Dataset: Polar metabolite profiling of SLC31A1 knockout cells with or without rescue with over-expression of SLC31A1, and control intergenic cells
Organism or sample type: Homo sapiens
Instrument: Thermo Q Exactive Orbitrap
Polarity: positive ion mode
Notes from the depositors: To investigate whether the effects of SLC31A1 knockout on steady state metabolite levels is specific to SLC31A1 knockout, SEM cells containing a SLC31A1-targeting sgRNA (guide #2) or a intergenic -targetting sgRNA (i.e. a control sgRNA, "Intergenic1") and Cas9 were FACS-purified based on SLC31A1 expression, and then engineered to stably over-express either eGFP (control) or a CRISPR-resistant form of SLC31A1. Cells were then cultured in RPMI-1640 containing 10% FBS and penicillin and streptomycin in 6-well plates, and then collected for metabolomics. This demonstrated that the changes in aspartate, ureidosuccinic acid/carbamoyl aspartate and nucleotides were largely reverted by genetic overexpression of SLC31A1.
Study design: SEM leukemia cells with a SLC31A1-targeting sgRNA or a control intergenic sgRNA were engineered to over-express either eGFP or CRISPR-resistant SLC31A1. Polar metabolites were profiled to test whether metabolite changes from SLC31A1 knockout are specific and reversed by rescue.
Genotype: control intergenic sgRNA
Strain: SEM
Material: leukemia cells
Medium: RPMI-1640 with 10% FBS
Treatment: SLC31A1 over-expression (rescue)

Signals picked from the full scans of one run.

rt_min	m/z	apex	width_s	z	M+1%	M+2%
7.06	495.158	1.5e6	22	-	-	-
7.06	115.123	1.3e6	10	-	-	-
7.06	198.124	1.3e6	10	-	-	-
7.06	130.086	1.3e6	21	-	-	-
7.06	101.107	1.3e6	10	-	-	-
7.06	131.118	9.8e5	6	-	-	-
7.06	132.113	9.2e5	6	-	-	-
7.06	197.140	8.9e5	10	-	-	-
7.06	339.170	8.2e5	14	-	-	-
7.06	172.072	7.9e5	16	-	-	-
7.06	194.048	7.9e5	18	-	-	-
7.06	182.129	7.5e5	8	-	-	-
7.06	166.134	7.1e5	10	-	-	-
7.06	212.179	7.0e5	13	-	-	-
7.06	186.124	6.6e5	8	-	-	-
7.06	172.144	6.4e5	10	-	-	-
7.06	246.134	6.0e5	25	-	-	-
7.06	127.123	6.0e5	10	-	-	-
7.06	257.152	6.0e5	14	-	-	-
7.06	347.182	5.4e5	11	-	-	-
7.06	404.192	5.1e5	18	-	-	-
7.06	142.123	4.9e5	13	-	-	-
7.06	173.129	4.7e5	21	-	-	-
7.06	106.075	4.7e5	22	-	-	-
7.06	261.145	4.6e5	11	-	-	-
7.06	224.151	4.5e5	8	-	-	-
7.06	230.114	4.5e5	14	-	-	-
7.06	299.163	4.0e5	8	-	-	-
7.06	194.092	4.0e5	30	-	-	-
7.06	198.149	3.7e5	30	-	-	-
7.06	183.077	3.6e5	16	-	-	-
7.06	202.180	3.5e5	46	-	-	-
7.06	105.066	3.5e5	14	-	-	-
7.06	229.199	3.3e5	19	-	-	-
7.06	110.060	3.3e5	11	-	-	-
7.06	366.181	3.2e5	14	-	-	-
7.06	315.253	3.2e5	24	-	-	-
7.06	255.134	3.1e5	19	-	-	-
7.09	77.091	2.2e6	11	-	-	-
7.09	261.108	7.8e5	21	-	-	-
7.09	182.048	4.5e5	13	-	-	-
7.09	212.075	3.5e5	22	-	-	-
7.09	425.179	3.4e5	38	-	-	-
7.11	212.087	1.4e6	11	-	-	-
7.11	153.001	5.6e5	10	-	-	-
7.14	136.039	5.0e5	54	-	-	-
7.17	119.082	2.8e6	6	-	-	-
7.17	97.063	1.1e6	6	-	-	-
7.17	86.084	8.0e5	37	-	-	-
7.17	108.056	7.7e5	38	-	-	-
7.17	96.068	5.3e5	18	-	-	-
7.17	123.079	3.5e5	18	-	-	-
7.22	154.990	3.5e5	30	-	-	-
7.24	116.103	1.2e6	6	-	-	-
7.24	112.076	1.0e6	8	-	-	-
7.24	116.064	9.7e5	19	-	-	-
7.24	146.081	6.7e5	10	-	-	-
7.24	212.150	4.7e5	10	-	-	-
7.24	244.094	3.4e5	11	-	-	-
7.27	109.076	3.5e6	22	1	8	-
7.27	152.118	3.4e6	6	-	-	-
7.27	140.118	3.4e6	16	-	-	-
7.27	150.103	3.0e6	6	-	-	-
7.27	139.123	2.8e6	6	-	-	-
7.27	155.129	2.8e6	6	-	-	-
7.27	167.129	2.7e6	21	-	-	-
7.27	155.045	2.6e6	18	-	-	-
7.27	169.145	2.6e6	18	-	-	-
7.27	211.054	2.6e6	5	-	-	-
7.27	227.049	2.4e6	8	-	-	-
7.27	196.043	2.3e6	6	-	-	-
7.27	121.081	2.2e6	14	-	-	-
7.27	316.042	1.8e6	6	-	-	-
7.27	156.102	1.8e6	19	-	-	-
7.27	171.124	1.8e6	6	-	-	-
7.27	156.150	1.7e6	6	-	-	-
7.27	137.107	1.5e6	6	-	-	-
7.27	116.037	1.5e6	8	-	-	-
7.27	179.129	1.5e6	6	-	-	-
7.27	333.172	1.4e6	21	-	-	-
7.27	142.086	1.4e6	14	-	-	-
7.27	195.077	1.4e6	8	-	-	-
7.27	123.092	1.3e6	6	-	-	-
7.27	181.145	1.2e6	6	-	-	-
7.27	173.140	1.2e6	6	-	-	-
7.27	179.081	1.2e6	14	-	-	-
7.27	131.118	1.2e6	6	-	-	-
7.27	241.028	1.1e6	8	-	-	-
7.27	185.140	1.0e6	18	-	-	-
7.27	155.118	1.0e6	6	-	-	-
7.27	760.585	1.0e6	10	-	-	-
7.27	182.129	9.8e5	6	-	-	-
7.27	143.118	9.5e5	6	-	-	-
7.27	424.129	9.4e5	6	-	-	-
7.27	141.113	8.7e5	18	-	-	-
7.27	193.145	8.5e5	6	-	-	-
7.27	127.123	8.4e5	10	-	-	-
7.27	132.113	8.4e5	19	-	-	-
7.27	203.139	8.3e5	13	-	-	-
7.27	146.129	8.2e5	6	-	-	-
